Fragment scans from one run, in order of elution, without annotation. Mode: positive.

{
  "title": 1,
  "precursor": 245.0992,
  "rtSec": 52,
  "masses": [110.0603,117.0549,137.0710,150.0787,151.0865,163.0865,168.0892,170.0810,184.0842,186.0999,197.0921,199.1077,209.0920,227.1025,230.0897],
  "heights": [2.12,2.32,11.28,6.61,5.94,3.82,2.91,3.27,6.06,100.00,6.47,7.79,20.27,5.78,64.12]
}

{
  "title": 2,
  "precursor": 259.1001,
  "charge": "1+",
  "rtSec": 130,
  "masses": [81.0341,99.0446,138.0551,197.0810],
  "heights": [100.00,46.58,9.64,74.95]
}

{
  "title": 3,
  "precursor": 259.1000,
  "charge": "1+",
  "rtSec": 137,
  "masses": [81.0341,99.0446,138.0551,197.0810],
  "heights": [100.00,46.53,4.39,74.07]
}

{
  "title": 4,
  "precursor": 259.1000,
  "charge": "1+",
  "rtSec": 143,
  "masses": [81.0341,99.0446,197.0810],
  "heights": [100.00,46.88,72.71]
}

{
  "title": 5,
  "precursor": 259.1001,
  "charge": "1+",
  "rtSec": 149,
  "masses": [81.0341,99.0445,197.0809],
  "heights": [100.00,47.90,72.90]
}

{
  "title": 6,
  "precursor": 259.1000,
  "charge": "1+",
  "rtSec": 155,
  "masses": [81.0341,99.0445,197.0809],
  "heights": [100.00,47.24,76.12]
}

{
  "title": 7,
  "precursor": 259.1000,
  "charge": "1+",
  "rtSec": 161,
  "masses": [81.0341,99.0445,197.0809],
  "heights": [100.00,47.83,75.10]
}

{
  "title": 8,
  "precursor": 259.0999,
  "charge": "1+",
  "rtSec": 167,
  "masses": [81.0341,99.0445,197.0809],
  "heights": [100.00,46.12,71.48]
}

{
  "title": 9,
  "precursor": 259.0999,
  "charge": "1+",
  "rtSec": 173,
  "masses": [81.0341,99.0445,197.0809],
  "heights": [100.00,47.51,75.59]
}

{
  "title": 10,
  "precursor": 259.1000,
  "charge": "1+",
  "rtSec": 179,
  "masses": [81.0341,99.0445,197.0808],
  "heights": [100.00,47.19,71.44]
}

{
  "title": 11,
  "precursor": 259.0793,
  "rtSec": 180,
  "masses": [81.0341,99.0445,197.0808,259.0782],
  "heights": [100.00,49.24,74.41,3.27]
}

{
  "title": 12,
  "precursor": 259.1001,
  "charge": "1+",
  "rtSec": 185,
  "masses": [81.0341,99.0445,197.0809],
  "heights": [100.00,48.78,73.14]
}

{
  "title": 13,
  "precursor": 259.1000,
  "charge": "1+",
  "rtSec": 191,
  "masses": [81.0341,99.0445,197.0809],
  "heights": [100.00,46.53,71.73]
}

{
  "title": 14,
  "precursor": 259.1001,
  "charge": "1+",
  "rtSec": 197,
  "masses": [81.0341,99.0446,197.0810],
  "heights": [100.00,47.39,78.56]
}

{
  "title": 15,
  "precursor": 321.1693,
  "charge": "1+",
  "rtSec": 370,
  "masses": [81.0705,87.0446,93.0703,95.0497,95.0861,97.0652,105.0703,107.0858,109.0651,109.1019,119.0855,121.0651,131.0860,135.0806,145.1011,147.0808,157.1010,159.0803,159.1169,161.0958,173.0966,187.1126,215.1076,215.1430,229.1228,239.1434,243.1377,257.1175,257.1534,261.1473,275.1292,275.1648,285.1491,303.1233,303.1596,321.1681],
  "heights": [13.54,26.49,12.63,10.82,12.88,11.44,10.15,13.27,11.06,9.95,10.66,10.02,11.77,10.22,15.80,11.32,12.07,12.37,12.13,10.61,12.49,11.48,9.95,10.78,12.27,10.46,18.10,12.65,25.17,12.47,9.99,16.55,19.37,17.08,34.23,100.00]
}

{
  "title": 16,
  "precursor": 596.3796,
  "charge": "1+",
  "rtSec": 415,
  "masses": [86.0970,104.1074,132.1020,578.3678,596.3796],
  "heights": [4.13,95.61,19.80,2.16,100.00]
}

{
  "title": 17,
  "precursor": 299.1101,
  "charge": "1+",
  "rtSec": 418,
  "masses": [81.0705,91.0543,93.0705,95.0494,95.0861,105.0704,107.0860,109.0652,109.1016,119.0856,121.0655,121.1015,123.0807,131.0852,133.1013,135.0804,135.1170,137.0965,143.0856,145.1013,147.1169,149.0965,157.1011,159.1167,161.0966,169.1004,171.1167,197.1321,211.0577,217.1585,245.1543,253.1235,263.1640,281.1169,281.1517,299.1088],
  "heights": [12.13,6.84,10.80,6.97,14.81,12.02,13.92,8.34,12.15,11.35,7.50,12.04,12.65,7.17,11.87,9.50,7.32,8.86,9.92,10.76,9.44,7.42,10.33,10.45,8.86,6.71,9.05,7.24,7.86,8.00,9.41,7.48,10.41,10.15,12.49,100.00]
}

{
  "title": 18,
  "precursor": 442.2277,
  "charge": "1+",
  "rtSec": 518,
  "masses": [81.0705,85.1015,89.0603,93.0702,95.0863,105.0705,107.0856,109.1011,112.1124,119.0857,133.1010,138.1277,159.1166,326.2841,370.2742,406.2510,442.2274],
  "heights": [1.20,1.02,1.91,1.05,1.17,1.21,1.16,1.00,4.66,1.19,1.15,1.33,1.03,2.19,29.59,100.00,92.09]
}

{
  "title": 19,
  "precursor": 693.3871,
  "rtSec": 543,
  "masses": [79.0549,81.0705,85.0290,91.0395,91.0547,93.0704,95.0860,97.0290,105.0703,107.0858,109.1015,117.0702,119.0857,121.1013,127.0391,131.0856,133.1013,135.1169,145.0496,145.1013,147.1171,149.1327,159.1169,160.1205,161.1327,162.1358,171.1172,173.1326,175.1485,176.1517,216.1829,241.1954,242.1984,259.2058,260.2089,352.2561],
  "heights": [38.13,75.29,93.16,72.36,56.10,63.96,70.31,42.75,81.84,52.34,51.90,36.40,77.64,74.12,45.29,56.54,76.46,53.17,57.57,60.35,63.57,39.99,64.06,43.73,100.00,48.07,51.32,56.40,69.82,50.29,40.82,72.22,97.80,79.15,93.02,48.36]
}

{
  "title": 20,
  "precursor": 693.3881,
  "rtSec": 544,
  "masses": [79.0549,81.0706,85.0290,91.0395,91.0548,93.0704,95.0861,97.0289,105.0704,107.0860,109.1016,117.0701,119.0859,121.1014,127.0391,131.0858,133.1014,134.1046,135.1171,145.0496,145.1013,147.1171,159.1171,161.1327,162.1361,171.1172,173.1328,174.1360,175.1485,176.1515,216.1828,241.1954,242.1984,259.2057,260.2091,352.2569],
  "heights": [37.84,61.82,85.11,53.76,54.74,65.92,70.36,39.33,61.77,48.19,38.75,40.92,79.69,59.47,34.99,47.22,70.80,36.08,48.97,55.57,47.58,51.76,50.78,100.00,54.74,42.43,43.29,35.57,70.56,43.12,43.82,74.17,89.45,76.42,79.69,47.14]
}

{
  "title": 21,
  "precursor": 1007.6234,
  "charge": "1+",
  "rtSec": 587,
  "masses": [112.1124,207.1380,446.3267,464.3373],
  "heights": [50.29,8.71,10.06,100.00]
}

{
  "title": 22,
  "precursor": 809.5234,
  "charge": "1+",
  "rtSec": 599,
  "masses": [81.0706,86.0971,95.0860,95.1317,104.1075,119.0860,125.0001,165.1291,184.0737,185.0775,211.1494,321.1507,679.4633,737.3712,737.5034,809.5240],
  "heights": [1.35,3.05,1.09,0.87,1.16,1.21,1.57,0.83,20.39,1.08,1.04,0.95,1.16,1.35,45.53,100.00]
}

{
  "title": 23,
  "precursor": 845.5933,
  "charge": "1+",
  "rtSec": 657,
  "masses": [407.2242,421.2391,433.2391,435.2539,449.2711,465.2289,476.2588,479.2445,493.2603,494.2679,507.2766,538.2578,566.2894,567.2972,845.5944],
  "heights": [3.01,20.23,1.02,1.91,4.18,1.41,1.80,9.59,10.30,12.89,3.23,1.48,21.07,100.00,49.27]
}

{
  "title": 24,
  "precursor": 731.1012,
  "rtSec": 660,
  "masses": [75.0267,86.0969,91.0580,93.0372,114.0737,117.0913,149.0450,167.0555,173.1541,184.0735,186.1496,190.0718,221.0845,223.0632,225.0428,227.0218,239.0948,255.2320,281.0522,283.0307,285.0081,299.0618,301.0598,344.9772,359.0290,415.0364,418.9950,420.9925,421.9955,460.9533,475.0034,493.0105,534.9703,552.9810,608.9897,627.0005],
  "heights": [4.17,3.62,100.00,3.78,13.96,2.56,47.02,63.77,2.86,33.81,2.80,2.52,10.33,3.66,13.26,4.21,26.05,3.26,3.19,4.20,2.97,23.73,3.38,8.37,4.79,3.49,8.84,3.35,2.45,3.34,10.68,3.72,17.93,6.69,22.52,3.30]
}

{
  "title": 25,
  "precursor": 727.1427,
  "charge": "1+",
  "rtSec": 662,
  "masses": [75.0268,91.0580,93.0371,114.0737,149.0450,167.0555,190.0719,221.0843,223.0635,225.0429,227.0220,236.1495,239.0950,266.9994,268.9788,281.0501,283.0308,285.0098,299.0618,303.0202,344.9767,355.0702,359.0283,373.0803,400.9848,402.9650,415.0365,418.9954,442.0091,460.9517,478.9618,489.0566,518.9386,534.9708,549.0209,552.9818],
  "heights": [2.61,81.74,2.89,10.15,45.65,68.26,3.34,25.17,3.07,22.28,6.93,3.74,58.84,3.27,7.70,10.22,9.32,23.34,65.77,5.09,19.60,21.04,6.23,2.93,16.19,9.95,9.92,100.00,1.47,16.05,7.76,13.35,2.00,22.62,2.25,5.25]
}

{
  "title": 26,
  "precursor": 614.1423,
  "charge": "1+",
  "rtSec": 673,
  "masses": [75.0267,91.0579,93.0371,104.1074,114.0737,149.0449,167.0555,221.0843,223.0636,225.0429,227.0221,239.0951,281.0507,283.0303,285.0090,297.0821,299.0617,324.9867,326.9642,341.0174,342.9984,344.9764,357.0485,359.0284,367.9932,400.9843,402.9633,415.0368,418.9951,431.0678,433.0471,458.9693,475.0036,489.0557,493.0144,563.0748],
  "heights": [3.75,100.00,3.89,2.87,12.73,51.07,67.43,3.28,22.35,26.73,6.35,8.47,10.41,5.61,2.93,6.99,66.65,2.54,2.74,2.66,3.35,57.57,7.07,36.84,2.76,7.72,3.15,52.44,48.61,2.96,4.89,2.62,36.77,10.28,12.18,13.20]
}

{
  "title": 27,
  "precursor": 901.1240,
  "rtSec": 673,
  "masses": [91.0580,92.0569,114.0739,149.0450,150.0444,167.0556,168.0563,221.0844,223.0638,225.0430,239.0948,240.0953,299.0616,300.0620,344.9766,345.9768,359.0291,360.0281,415.0370,416.0369,418.9944,419.9951,460.9512,461.9541,485.2345,515.2430,531.2395,535.9717,559.2321,563.2650,591.2603,608.9885,609.9883,623.2870,669.9577,743.9738],
  "heights": [100.00,7.64,12.43,31.84,6.79,45.00,9.27,6.49,6.88,15.83,13.51,6.61,15.95,10.52,36.35,22.57,10.28,7.05,21.03,21.51,12.95,10.16,6.44,7.01,10.30,8.72,32.40,7.91,12.23,25.59,42.94,7.43,9.47,15.59,10.19,14.72]
}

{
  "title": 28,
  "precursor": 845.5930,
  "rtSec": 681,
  "masses": [407.2230,421.2384,422.2475,435.2550,449.2695,465.2286,476.2557,479.2439,493.2599,494.2678,507.2750,538.2585,566.2891,567.2968,845.5936],
  "heights": [3.31,20.70,1.65,1.47,4.97,1.62,1.44,9.10,9.91,12.23,3.99,1.51,19.69,100.00,48.17]
}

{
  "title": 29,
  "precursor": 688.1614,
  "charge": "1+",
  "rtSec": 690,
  "masses": [75.0267,91.0579,93.0372,114.0736,149.0449,167.0555,221.0845,223.0636,225.0429,227.0221,239.0949,268.9783,281.0508,283.0304,285.0096,297.0823,299.0617,342.9969,344.9764,355.0699,357.0492,359.0283,367.9928,371.1012,400.9843,402.9641,415.0367,418.9951,433.0477,460.9513,475.0036,478.9610,489.0555,493.0150,549.0222,563.0734],
  "heights": [3.96,100.00,2.94,8.77,40.53,61.77,10.52,51.37,41.94,9.92,24.65,5.86,10.07,7.33,21.66,4.45,71.58,3.19,67.48,35.35,11.93,33.52,2.96,7.04,14.59,4.30,64.45,67.38,4.20,16.80,14.45,6.48,23.46,3.53,8.36,2.94]
}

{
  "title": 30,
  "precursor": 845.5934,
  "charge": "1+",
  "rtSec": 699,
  "masses": [407.2226,421.2390,422.2471,435.2531,449.2705,465.2282,476.2570,479.2444,493.2603,494.2678,507.2755,538.2625,566.2892,567.2970,845.5941],
  "heights": [2.90,18.37,1.66,1.50,4.24,1.63,2.12,8.65,9.91,11.83,3.49,1.12,21.97,100.00,54.30]
}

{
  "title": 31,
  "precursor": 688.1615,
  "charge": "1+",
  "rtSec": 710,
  "masses": [75.0266,91.0579,93.0372,114.0737,149.0449,167.0555,190.0714,221.0844,223.0637,225.0428,227.0227,239.0950,268.9793,281.0513,283.0308,285.0097,299.0618,344.9765,355.0701,357.0468,359.0283,361.0249,367.9933,371.1012,373.0788,400.9846,415.0367,418.9953,433.0451,460.9513,475.0037,478.9618,489.0550,493.0140,549.0225,637.0932],
  "heights": [3.66,100.00,4.04,12.03,49.02,80.42,3.39,17.29,27.71,26.64,7.20,43.55,2.64,10.17,6.60,13.22,69.87,49.63,17.09,4.70,22.16,2.15,2.85,4.52,2.28,6.51,54.69,41.75,5.11,31.42,14.51,14.56,12.36,5.92,13.27,4.82]
}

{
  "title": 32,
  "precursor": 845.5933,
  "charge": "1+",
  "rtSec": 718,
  "masses": [393.2067,407.2237,421.2389,422.2453,435.2546,449.2699,465.2277,476.2579,479.2442,493.2598,494.2677,507.2750,538.2580,566.2894,567.2971,845.5941],
  "heights": [1.02,2.98,17.72,1.50,2.00,4.62,1.53,1.66,7.94,8.79,12.60,3.19,1.45,20.61,100.00,50.59]
}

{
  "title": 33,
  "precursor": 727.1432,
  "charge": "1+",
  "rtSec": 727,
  "masses": [91.0579,93.0371,114.0741,144.1022,149.0448,167.0554,190.0720,221.0848,225.0428,227.0224,236.1497,239.0950,266.9991,268.9781,281.0510,283.0298,285.0099,299.0618,303.0209,344.9770,355.0703,359.0291,373.0801,400.9833,402.9643,415.0365,418.9951,460.9510,478.9627,489.0580,518.9425,534.9692,549.0210,552.9819,599.4318,686.4375],
  "heights": [87.21,4.03,9.53,2.36,51.46,75.39,4.76,28.10,25.17,5.06,12.93,75.34,3.45,7.04,11.40,11.28,23.69,75.88,4.49,21.28,22.18,7.40,3.85,12.42,9.22,15.30,100.00,19.87,9.99,12.59,4.04,26.12,3.37,6.90,9.42,2.89]
}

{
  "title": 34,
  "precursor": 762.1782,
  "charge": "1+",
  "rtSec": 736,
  "masses": [91.0579,114.0737,149.0449,167.0555,184.0741,221.0845,223.0637,225.0428,227.0223,239.0950,268.9782,281.0503,283.0293,285.0095,299.0617,301.0603,303.0205,344.9760,355.0700,356.0688,357.0680,359.0284,361.0265,371.1007,373.0844,400.9840,402.9642,415.0375,418.9952,460.9496,475.0016,478.9630,489.0558,534.9707,549.0222,563.0726],
  "heights": [100.00,12.01,47.92,64.36,6.31,18.12,30.96,37.77,7.25,38.50,7.52,10.85,7.79,31.42,75.49,5.33,7.78,21.11,51.37,4.50,8.97,16.16,4.47,8.17,4.91,12.21,5.22,18.55,89.55,7.06,15.34,5.51,30.18,15.05,5.28,5.22]
}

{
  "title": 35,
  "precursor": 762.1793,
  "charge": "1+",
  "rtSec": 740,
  "masses": [91.0579,93.0371,114.0737,149.0450,167.0555,184.0730,221.0845,223.0637,225.0430,227.0222,239.0950,268.9779,281.0510,283.0298,285.0096,299.0618,303.0201,344.9766,355.0702,357.0677,359.0294,371.1013,373.0784,400.9846,402.9643,415.0364,418.9954,460.9503,475.0045,478.9622,489.0559,493.0147,534.9704,549.0196,552.9818,563.0718],
  "heights": [85.89,3.92,10.80,43.73,60.60,3.47,21.23,26.15,32.67,7.72,41.43,8.50,12.73,7.34,28.54,82.18,5.58,24.05,41.43,3.80,12.39,5.08,4.69,17.68,6.32,17.10,100.00,10.31,7.39,5.20,32.06,2.99,11.32,4.80,3.47,3.47]
}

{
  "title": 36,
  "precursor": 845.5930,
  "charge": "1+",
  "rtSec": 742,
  "masses": [407.2224,421.2386,422.2465,435.2550,449.2694,465.2291,476.2556,479.2449,493.2599,494.2676,507.2750,538.2603,566.2898,567.2971,845.5938],
  "heights": [3.01,16.98,1.59,2.23,3.44,2.03,1.85,8.63,9.67,11.11,3.43,1.15,19.95,100.00,46.80]
}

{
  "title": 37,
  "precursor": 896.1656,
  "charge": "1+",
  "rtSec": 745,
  "masses": [91.0580,93.0372,114.0737,149.0450,167.0555,221.0844,223.0637,225.0430,227.0227,239.0950,268.9782,281.0504,283.0309,285.0097,299.0617,303.0204,344.9765,355.0701,359.0285,371.1014,373.0805,400.9838,402.9649,415.0376,418.9949,429.0894,460.9516,475.0034,478.9630,489.0549,534.9705,549.0231,552.9818,594.9357,608.9911,623.0434],
  "heights": [100.00,3.70,12.46,48.07,67.04,12.67,24.00,34.33,8.00,26.98,14.37,10.55,7.68,47.44,64.21,9.65,11.22,76.42,23.78,15.47,6.73,7.58,3.29,8.00,34.64,4.41,15.25,6.40,8.37,5.85,42.46,11.91,11.17,4.24,7.03,15.36]
}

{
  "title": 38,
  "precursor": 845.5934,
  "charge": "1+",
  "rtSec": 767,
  "masses": [407.2231,421.2387,422.2469,435.2513,449.2702,465.2289,476.2545,479.2445,493.2604,494.2679,507.2762,538.2587,566.2899,567.2973,665.6669,845.5939],
  "heights": [3.38,18.60,1.35,1.99,4.85,1.56,2.00,7.64,9.12,10.69,3.46,1.13,19.37,100.00,1.10,55.47]
}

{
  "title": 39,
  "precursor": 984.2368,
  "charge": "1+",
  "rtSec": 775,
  "masses": [91.0580,93.0373,114.0736,149.0451,167.0556,221.0846,223.0639,225.0429,227.0225,239.0950,268.9784,281.0510,283.0294,285.0099,297.0834,299.0620,303.0204,324.9875,341.0164,342.9974,344.9769,355.0700,359.0284,371.1012,373.0793,400.9867,415.0374,418.9956,429.0892,460.9505,475.0038,478.9627,489.0560,493.0179,549.0220,563.0748],
  "heights": [100.00,3.32,12.55,53.37,75.34,12.92,20.58,31.13,7.37,28.98,9.20,12.46,6.38,38.33,3.98,75.05,7.53,4.50,5.69,4.89,26.81,56.93,56.15,12.02,6.04,6.62,22.74,48.78,12.16,11.25,25.15,4.06,12.41,8.13,5.38,11.96]
}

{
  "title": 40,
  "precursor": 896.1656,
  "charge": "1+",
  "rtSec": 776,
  "masses": [75.0269,91.0579,93.0373,114.0737,149.0450,167.0555,190.0718,221.0845,223.0640,225.0430,227.0221,239.0950,268.9789,281.0511,283.0305,285.0098,299.0618,344.9766,355.0703,359.0286,400.9847,402.9637,415.0370,418.9954,460.9515,475.0042,478.9612,489.0560,534.9701,549.0224,552.9825,594.9365,608.9886,612.9474,623.0418,668.9573],
  "heights": [3.02,100.00,3.51,12.63,73.34,95.56,3.93,29.64,4.94,26.22,5.86,60.01,4.12,7.39,6.04,12.94,44.82,33.89,10.36,16.17,15.59,8.15,22.80,97.17,16.30,6.90,6.12,20.43,31.69,4.90,10.71,8.26,4.56,4.43,8.94,8.76]
}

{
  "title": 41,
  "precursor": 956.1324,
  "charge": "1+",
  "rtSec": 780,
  "masses": [91.0580,93.0374,114.0738,149.0450,167.0555,221.0846,223.0646,225.0430,227.0219,239.0951,281.0505,283.0302,285.0097,299.0618,344.9766,355.0713,359.0292,400.9848,402.9623,415.0367,418.9956,460.9516,475.0023,478.9618,489.0563,534.9706,549.0256,552.9816,594.9375,608.9937,612.9462,623.0413,683.0116,728.9258,742.9748,816.9927],
  "heights": [100.00,3.78,12.03,46.02,72.46,12.25,3.01,14.70,3.64,28.83,3.69,3.69,7.37,30.22,43.99,5.85,9.99,5.99,4.30,27.25,36.94,17.60,4.50,7.13,7.41,25.76,3.66,7.00,12.67,4.41,6.62,4.52,6.26,5.00,3.82,3.70]
}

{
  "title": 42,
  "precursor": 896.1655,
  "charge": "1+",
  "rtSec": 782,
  "masses": [75.0272,91.0580,114.0736,149.0450,167.0555,190.0729,221.0845,223.0646,225.0431,227.0222,239.0950,268.9798,281.0516,283.0304,285.0100,299.0618,344.9764,355.0703,357.0520,359.0288,400.9849,402.9635,415.0365,418.9955,460.9518,475.0061,478.9634,489.0555,534.9711,549.0210,552.9805,594.9368,608.9908,612.9489,623.0430,668.9560],
  "heights": [3.67,96.00,11.23,61.96,82.62,3.63,25.24,4.95,25.22,6.45,47.95,3.27,5.99,5.76,10.99,40.28,35.91,11.93,3.07,15.75,13.49,9.39,24.77,100.00,15.05,6.46,5.99,20.43,28.83,5.05,9.73,9.34,3.06,3.17,8.61,7.57]
}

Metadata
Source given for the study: environmental samples
Instrument: Q Exactive
Study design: Coastal seawater dissolved organic matter extracted by solid phase (PPL) from Hawaii sites was profiled by non-targeted LC-MS/MS. Samples come from two surveys (SMART and MBHUI) with blanks and QC runs.
Preparation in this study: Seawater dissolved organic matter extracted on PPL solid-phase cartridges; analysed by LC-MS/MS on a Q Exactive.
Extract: PPL solid phase extraction
Material: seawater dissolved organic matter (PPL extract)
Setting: coastal survey (SMART)
Title: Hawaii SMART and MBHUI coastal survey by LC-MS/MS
